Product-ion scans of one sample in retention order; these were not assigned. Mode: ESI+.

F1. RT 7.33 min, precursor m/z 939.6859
233.1725 = 999; 115.0698 = 671; 117.0864 = 667; 175.1324 = 477; 108.0821 = 455; 320.2365 = 335; 157.1199 = 310; 87.0381 = 297; 291.2209 = 277; 349.2538 = 256; 204.1515 = 225; 465.3373 = 212; 262.1947 = 201; 300.2226 = 187; 224.1687 = 170; 657.4799 = 160; 387.7880 = 152; 407.2981 = 152; 215.1600 = 141; 101.0910 = 140; 99.0766 = 132; 83.0802 = 129; 159.1325 = 118; 387.2896 = 118; 416.8110 = 118; 378.2784 = 103; 118.0882 = 96; 137.1031 = 96; 367.2699 = 92; 176.1353 = 91; 81.0649 = 87; 200.9989 = 87; 350.2600 = 83; 158.1211 = 80; 251.1885 = 72; 252.1180 = 72.

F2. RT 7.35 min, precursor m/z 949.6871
273.1869 = 999; 244.1666 = 744; 737.5026 = 704; 795.5452 = 646; 175.1295 = 634; 302.2069 = 633; 117.0859 = 561; 679.4625 = 516; 563.3785 = 506; 505.3337 = 457; 853.5839 = 448; 99.0756 = 423; 331.2265 = 422; 233.1767 = 392; 447.2941 = 388; 360.2513 = 382; 621.4187 = 382; 101.0908 = 376; 157.1166 = 368; 215.1427 = 342; 186.1231 = 316; 389.2600 = 295; 738.5059 = 295; 159.1341 = 287; 911.6331 = 233; 796.5544 = 216; 331.7285 = 204; 854.5848 = 196; 293.1998 = 191; 302.7079 = 191; 81.0248 = 189; 115.0694 = 180; 389.7694 = 174; 87.0357 = 166; 487.3375 = 165; 176.1336 = 161.

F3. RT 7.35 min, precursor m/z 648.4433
648.4420 = 999; 337.1066 = 222; 175.1315 = 183; 117.0861 = 131; 108.0819 = 103; 99.0746 = 95; 166.1270 = 94; 137.1028 = 81; 247.8294 = 73; 233.1714 = 68; 291.2177 = 58; 193.7712 = 55; 447.2949 = 52; 305.8720 = 44; 204.1532 = 41; 115.0707 = 40; 87.0367 = 39; 194.1051 = 37; 267.1730 = 37; 426.3034 = 36; 331.2248 = 35; 286.8619 = 33; 389.2479 = 32; 186.1220 = 32; 641.1124 = 32; 505.3314 = 31; 302.2020 = 30; 157.1217 = 29; 563.3802 = 29; 292.2231 = 28; 646.7928 = 28; 262.1961 = 27; 495.3147 = 26; 357.1949 = 25; 467.8049 = 24; 503.3166 = 24.

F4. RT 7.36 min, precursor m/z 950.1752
737.5010 = 999; 273.1863 = 951; 795.5426 = 783; 679.4666 = 724; 447.2968 = 709; 215.1435 = 688; 117.0869 = 665; 505.3411 = 604; 175.1320 = 600; 99.0740 = 579; 233.1758 = 543; 331.2270 = 533; 563.3704 = 527; 302.2090 = 522; 244.1657 = 514; 796.5591 = 437; 186.1196 = 428; 360.2538 = 426; 621.4193 = 395; 911.6277 = 363; 389.2627 = 350; 302.7109 = 338; 115.0716 = 332; 853.5864 = 315; 157.1159 = 300; 738.5172 = 292; 854.5902 = 288; 101.0890 = 281; 293.2006 = 281; 680.4636 = 281; 331.7280 = 277; 622.4253 = 275; 389.7675 = 254; 418.2859 = 252; 950.1797 = 227; 273.6956 = 220.

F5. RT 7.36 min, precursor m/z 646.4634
117.0867 = 999; 175.1301 = 949; 233.1743 = 788; 108.0807 = 520; 166.1258 = 479; 137.1047 = 450; 195.1476 = 400; 305.8728 = 384; 204.1531 = 376; 262.1953 = 363; 159.1417 = 326; 99.0738 = 318; 273.1873 = 310; 438.2918 = 310; 621.4128 = 310; 174.0697 = 297; 337.1113 = 293; 644.5895 = 289; 349.2618 = 285; 282.1950 = 264; 97.0580 = 256; 87.0353 = 248; 115.0710 = 231; 506.3325 = 231; 351.7340 = 227; 321.1786 = 206; 386.7246 = 206; 290.1550 = 202; 79.0583 = 198; 389.2570 = 198; 213.1187 = 194; 309.2226 = 194; 350.2720 = 186; 118.0925 = 182; 233.1373 = 182; 215.1477 = 178.

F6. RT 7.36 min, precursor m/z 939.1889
233.1729 = 999; 175.1308 = 682; 204.1530 = 643; 117.0867 = 622; 291.2175 = 611; 262.1948 = 570; 157.1167 = 353; 115.0694 = 340; 108.0834 = 295; 282.2141 = 251; 425.3089 = 225; 99.0751 = 199; 224.1711 = 199; 541.4000 = 193; 831.6074 = 191; 465.3388 = 180; 367.2702 = 167; 137.1015 = 160; 159.1340 = 156; 101.0960 = 154; 133.0829 = 145; 474.3503 = 145; 358.2671 = 143; 289.2000 = 137; 291.7144 = 134; 87.0370 = 121; 195.1504 = 121; 475.3435 = 117; 293.2251 = 108; 416.3064 = 104; 539.3894 = 104; 81.0669 = 102; 378.2824 = 102; 503.3705 = 102; 657.4796 = 100; 715.5189 = 100.

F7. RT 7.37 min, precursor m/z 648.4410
648.4414 = 999; 175.1346 = 150; 337.1072 = 109; 117.0868 = 84; 108.0812 = 67; 87.0387 = 49; 137.1014 = 44; 325.2152 = 38; 115.0674 = 37; 563.3775 = 35; 505.3333 = 34; 438.2874 = 29; 291.2243 = 29; 646.4413 = 28; 231.1534 = 27; 483.3607 = 26; 248.1632 = 26; 99.0748 = 25; 215.1656 = 24; 473.7855 = 24; 247.8299 = 23; 574.5171 = 23; 247.0475 = 22; 204.1529 = 22; 261.1349 = 22; 157.1169 = 21; 251.1905 = 21; 621.4131 = 21; 380.2423 = 20; 447.2857 = 20; 351.7234 = 20; 439.2884 = 20.

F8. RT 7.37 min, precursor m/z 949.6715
737.5085 = 999; 117.0863 = 848; 679.4617 = 824; 273.1856 = 799; 215.1429 = 737; 244.1668 = 598; 563.3805 = 567; 302.2070 = 555; 795.5355 = 552; 621.4259 = 495; 738.5043 = 488; 389.2585 = 471; 853.5866 = 447; 331.2307 = 380; 619.4053 = 377; 476.3291 = 370; 505.3357 = 348; 159.1326 = 339; 911.6258 = 336; 186.1234 = 331; 680.4780 = 329; 101.0902 = 324; 99.0750 = 315; 331.7331 = 315; 564.3799 = 295; 854.5751 = 295; 157.1204 = 288; 796.5440 = 288; 912.6221 = 288; 175.1278 = 281; 447.2954 = 274; 949.6707 = 247; 115.0692 = 245; 534.3763 = 245; 264.1865 = 238; 360.2432 = 235.

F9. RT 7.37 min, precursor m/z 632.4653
108.0806 = 999; 117.0864 = 694; 175.1293 = 580; 215.1477 = 536; 137.1019 = 508; 233.1729 = 474; 166.1247 = 423; 101.0908 = 399; 389.2513 = 376; 87.0385 = 360; 195.8036 = 300; 186.1228 = 297; 99.0742 = 288; 115.0704 = 275; 447.2892 = 259; 195.1466 = 216; 224.1664 = 213; 563.3763 = 209; 621.4324 = 197; 157.1181 = 196; 505.3357 = 191; 253.8435 = 190; 398.2785 = 173; 273.1854 = 170; 244.1672 = 167; 81.0262 = 157; 185.1134 = 150; 235.1598 = 148; 331.2025 = 130; 448.2889 = 122; 259.8481 = 115; 157.0975 = 114; 622.4351 = 114; 262.1919 = 112; 564.3730 = 112; 234.8289 = 102.

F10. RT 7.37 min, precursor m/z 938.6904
175.1309 = 999; 117.0871 = 990; 233.1740 = 783; 262.1949 = 565; 291.2161 = 527; 204.1521 = 506; 99.0751 = 427; 108.0812 = 364; 101.0908 = 320; 349.2607 = 273; 137.1012 = 257; 166.1240 = 235; 291.7167 = 208; 157.1174 = 199; 87.0380 = 193; 115.0704 = 192; 349.7613 = 186; 378.2750 = 186; 599.4341 = 167; 387.7854 = 152; 320.2404 = 146; 195.1494 = 143; 347.2353 = 131; 483.3535 = 128; 541.3919 = 125; 425.3060 = 124; 309.2241 = 121; 408.3012 = 115; 657.4846 = 115; 159.1331 = 114; 329.2471 = 109; 773.5692 = 108; 271.1956 = 106; 465.3440 = 99; 387.2829 = 93; 213.1566 = 90.

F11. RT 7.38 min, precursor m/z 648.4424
648.4417 = 999; 175.1301 = 122; 337.1066 = 113; 233.1750 = 107; 117.0866 = 103; 166.1244 = 43; 108.0806 = 39; 273.1850 = 37; 137.1026 = 35; 646.4583 = 31; 87.0400 = 29; 157.1161 = 29; 563.3777 = 28; 503.3232 = 27; 118.0894 = 26; 291.2162 = 26; 621.4166 = 26; 467.3065 = 25; 338.1019 = 24; 195.1458 = 24; 389.2491 = 24; 267.1776 = 23; 554.3674 = 23; 271.1605 = 22; 541.3785 = 22; 425.3136 = 21; 483.3492 = 20; 307.1046 = 20; 99.0744 = 20; 349.2617 = 18; 331.1945 = 17; 215.1464 = 17; 583.8865 = 17; 79.0586 = 17.

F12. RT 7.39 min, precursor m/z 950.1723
215.1437 = 999; 737.4986 = 918; 679.4601 = 902; 244.1671 = 858; 175.1310 = 790; 621.4148 = 772; 117.0855 = 763; 331.2303 = 745; 795.5398 = 743; 505.3368 = 672; 389.2551 = 654; 447.3118 = 586; 302.2080 = 557; 447.2860 = 515; 186.1204 = 505; 853.5903 = 481; 418.2980 = 466; 273.1907 = 431; 796.5491 = 431; 563.3774 = 403; 99.0754 = 400; 476.3305 = 398; 233.1714 = 387; 854.5995 = 384; 157.1191 = 350; 622.4293 = 350; 912.6133 = 337; 738.5022 = 324; 115.0709 = 319; 911.6244 = 311; 677.4443 = 275; 360.2447 = 267; 360.7553 = 256; 448.2976 = 246; 680.4825 = 235; 380.2629 = 228.

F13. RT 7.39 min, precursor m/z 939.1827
117.0870 = 999; 175.1309 = 817; 291.2180 = 715; 115.0714 = 490; 233.1740 = 467; 157.1166 = 463; 262.1962 = 403; 166.1237 = 383; 101.0893 = 354; 204.1513 = 335; 99.0730 = 314; 108.0799 = 312; 599.4341 = 283; 715.5240 = 250; 159.1332 = 248; 349.2538 = 204; 387.2872 = 202; 367.2678 = 159; 87.0386 = 157; 271.1936 = 157; 658.4737 = 139; 320.2440 = 135; 320.7387 = 135; 407.3021 = 124; 483.3573 = 122; 416.3054 = 118; 657.4716 = 113; 541.3898 = 108; 215.1590 = 106; 263.2019 = 106; 176.1360 = 104; 291.7168 = 98; 321.2411 = 98; 309.2297 = 93; 523.3829 = 89; 231.1574 = 86.

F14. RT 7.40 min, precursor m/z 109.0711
109.0690 = 999; 106.0109 = 103; 92.8973 = 35.

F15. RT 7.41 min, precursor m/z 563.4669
310.3088 = 999; 282.2780 = 798; 209.1155 = 363; 563.4667 = 277; 237.1115 = 255; 299.3058 = 187; 283.2770 = 151; 309.3253 = 128; 327.3470 = 108; 311.3119 = 92; 293.1728 = 87; 508.4069 = 81; 281.2925 = 77; 507.4051 = 77; 210.1181 = 60; 153.0516 = 53; 300.3072 = 50; 238.1135 = 36; 328.3460 = 36; 561.2993 = 34; 561.4432 = 32; 125.0761 = 29; 312.3062 = 29; 507.2263 = 28; 101.0920 = 24; 117.0851 = 24; 191.1135 = 24; 297.8356 = 24; 561.3950 = 24; 395.1171 = 23; 181.1188 = 22; 212.9039 = 22; 163.1109 = 21; 258.9735 = 21; 311.2859 = 21; 525.1185 = 21.

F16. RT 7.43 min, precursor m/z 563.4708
310.3114 = 999; 282.2789 = 862; 237.1092 = 421; 209.1163 = 333; 311.3134 = 264; 327.3348 = 173; 281.2951 = 160; 299.3109 = 129; 309.3265 = 129; 283.2838 = 122; 293.1725 = 107; 563.4679 = 99; 508.4119 = 72; 153.0490 = 61; 309.2994 = 54; 300.3150 = 48; 524.8846 = 46; 255.1270 = 45; 176.9849 = 44; 181.0502 = 44; 325.1901 = 44; 378.0618 = 44; 164.0330 = 41; 283.2015 = 41; 462.9731 = 41; 489.4040 = 41; 507.3991 = 40; 508.3592 = 40; 251.1830 = 39; 547.5253 = 39; 125.0549 = 37; 507.4311 = 37; 521.0103 = 37; 175.0715 = 36; 330.8619 = 35; 501.7289 = 35.

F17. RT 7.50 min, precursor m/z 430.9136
226.9488 = 999; 158.9602 = 208; 90.9708 = 192; 363.9281 = 77; 311.2861 = 73; 312.3029 = 57; 102.0860 = 53; 428.2958 = 50; 176.1071 = 48; 412.8322 = 46; 362.1641 = 45; 364.9734 = 45; 233.0770 = 41; 370.8704 = 41; 140.9493 = 39; 262.1199 = 37; 323.0080 = 37; 265.1465 = 36; 270.0658 = 36; 314.3864 = 34; 338.1112 = 34; 368.0832 = 34; 190.0543 = 32; 227.9434 = 32; 283.2522 = 32; 158.9189 = 28; 352.8616 = 28.

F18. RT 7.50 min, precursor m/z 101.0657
101.0650 = 999; 100.1063 = 155; 101.1972 = 70; 99.9445 = 58.

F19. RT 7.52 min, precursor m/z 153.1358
153.1350 = 999; 113.9590 = 120; 118.9431 = 93; 126.9695 = 81; 140.9517 = 81; 83.9270 = 54; 135.9230 = 51; 95.0785 = 49; 102.9432 = 47; 120.9614 = 47; 101.9253 = 39.

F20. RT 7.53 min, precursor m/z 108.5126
86.9983 = 999; 96.0032 = 694; 105.0091 = 210; 86.0028 = 174; 95.9882 = 158; 104.0136 = 152; 89.9654 = 147; 97.0053 = 137; 105.9935 = 121; 106.0119 = 100; 90.9379 = 89; 97.9444 = 89.

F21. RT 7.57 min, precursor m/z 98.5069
86.9984 = 999; 96.0032 = 466; 90.9437 = 103; 88.9962 = 50; 96.0548 = 50; 76.9931 = 44.

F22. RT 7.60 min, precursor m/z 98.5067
86.9980 = 999; 96.0041 = 934; 90.9391 = 266; 87.9989 = 198; 97.0040 = 195; 95.0067 = 110; 85.9995 = 97; 77.9889 = 91; 89.9547 = 78; 82.9917 = 71; 88.9969 = 55; 95.9053 = 55.

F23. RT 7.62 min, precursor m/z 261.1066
261.1082 = 999; 209.8866 = 82; 216.9367 = 51; 239.0431 = 51; 139.8813 = 49; 219.9316 = 49; 218.8921 = 43; 226.8897 = 41; 240.8702 = 37; 252.9352 = 35; 256.8819 = 35; 223.8844 = 33; 177.9313 = 31; 214.9335 = 31; 218.8611 = 31; 248.9014 = 31.

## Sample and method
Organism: Homo sapiens
Acquired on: maXis
Clinical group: healthy
Material: skin
Title: DrugMetabolism
Repository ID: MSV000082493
